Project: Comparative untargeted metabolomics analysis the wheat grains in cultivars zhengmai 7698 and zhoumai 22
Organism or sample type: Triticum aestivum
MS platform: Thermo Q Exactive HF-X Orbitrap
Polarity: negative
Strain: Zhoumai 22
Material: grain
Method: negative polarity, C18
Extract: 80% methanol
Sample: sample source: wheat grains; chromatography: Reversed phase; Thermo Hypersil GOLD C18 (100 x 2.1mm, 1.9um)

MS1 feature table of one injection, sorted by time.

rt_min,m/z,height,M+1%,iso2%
7.70,285.207,3.6e6,17,-
7.70,149.009,2.9e6,-,-
7.70,307.189,2.1e6,20,-
7.78,475.343,1.7e6,-,-
7.79,429.187,2.8e6,21,-
7.79,497.175,1.9e6,23,-
7.79,565.162,1.6e6,-,-
7.80,397.138,3.6e6,25,-
7.80,391.270,1.6e6,-,-
7.82,339.215,9.0e6,21,-
7.82,407.203,1.8e6,25,-
7.83,272.231,5.3e6,10,-
7.83,562.957,1.5e6,-,-
7.83,287.223,1.3e6,-,-
7.84,381.265,8.9e6,28,-
7.84,295.192,5.0e6,21,-
7.84,317.173,2.9e6,-,-
7.84,363.253,1.4e6,-,-
7.84,315.158,1.3e6,-,-
7.84,379.210,9.5e6,22,-
7.84,311.223,7.3e6,20,-
7.84,315.194,4.0e6,18,-
7.84,447.198,2.9e6,21,-
7.84,518.967,2.8e6,-,-
7.84,515.185,1.8e6,-,-
7.84,537.167,1.5e6,-,-
7.85,839.127,1.5e6,-,-
7.86,567.178,7.6e6,26,-
7.86,317.210,4.5e6,17,-
7.86,379.180,3.7e6,22,-
7.86,353.186,2.5e6,-,-
7.86,771.141,2.1e6,-,-
7.86,195.138,2.0e6,-,-
7.86,425.186,1.6e6,-,-
7.87,613.445,4.6e6,45,-
7.87,635.165,3.8e6,27,-
7.87,681.432,2.3e6,46,-
7.87,561.161,1.8e6,-,-
7.87,493.174,1.8e6,-,-
7.87,716.559,1.5e6,-,-
7.88,703.153,3.0e6,33,-
7.88,221.628,1.9e6,-,-
7.88,855.315,1.5e6,-,-
7.88,629.149,1.5e6,-,-
7.88,1078.806,1.5e6,53,-
7.88,1054.804,1.5e6,54,-
7.88,599.360,1.3e6,-,-
7.88,847.535,1.3e6,51,-
7.89,297.153,7.4e6,18,-
7.89,802.561,6.8e6,47,-
7.89,431.243,5.1e6,30,-
7.89,651.353,4.7e6,44,-
7.89,463.093,3.8e6,19,-
7.89,719.340,3.0e6,37,-
7.89,531.081,3.0e6,-,-
7.89,833.519,2.9e6,-,-
7.89,805.487,2.5e6,-,-
7.89,787.328,2.2e6,40,-
7.89,265.375,2.1e6,-,-
7.89,276.160,1.8e6,-,-
7.89,221.634,1.7e6,-,-
7.89,377.162,1.6e6,-,-
7.90,770.506,6.3e6,29,9
7.90,621.272,4.0e6,36,-
7.90,689.260,3.9e6,28,-
7.90,599.068,2.5e6,22,-
7.90,825.235,1.6e6,-,-
7.90,980.707,1.3e6,63,-
7.91,395.105,8.9e6,19,-
7.91,605.085,7.9e6,18,-
7.91,323.106,4.8e6,17,39
7.91,673.073,4.6e6,25,-
7.91,1048.726,3.3e6,59,25
7.91,757.248,2.3e6,43,-
7.91,199.133,2.3e6,-,-
7.91,399.217,2.1e6,-,-
7.91,1024.724,1.9e6,60,-
7.91,581.349,1.7e6,-,-
7.91,735.043,1.4e6,-,-
7.91,221.115,1.3e6,-,-
7.92,809.048,2.5e6,27,-
7.93,741.060,2.7e6,34,-
7.93,667.056,1.6e6,-,-
7.94,767.487,2.5e6,-,-
7.94,319.228,2.3e6,-,-
7.94,264.924,1.9e6,-,-
7.94,834.523,1.3e6,-,-
7.95,805.580,7.5e6,31,-
7.95,760.558,5.5e6,44,-
7.95,265.073,3.2e6,-,-
7.95,744.555,3.2e6,41,-
7.95,837.490,2.2e6,74,-
7.95,265.184,2.0e6,-,-
7.95,835.520,1.9e6,42,-
7.95,872.564,1.9e6,-,-
7.95,813.491,1.9e6,61,-
7.95,343.228,1.7e6,30,-
7.95,415.129,1.3e6,-,-
7.99,483.312,5.9e6,35,-
7.99,337.200,2.7e6,16,-
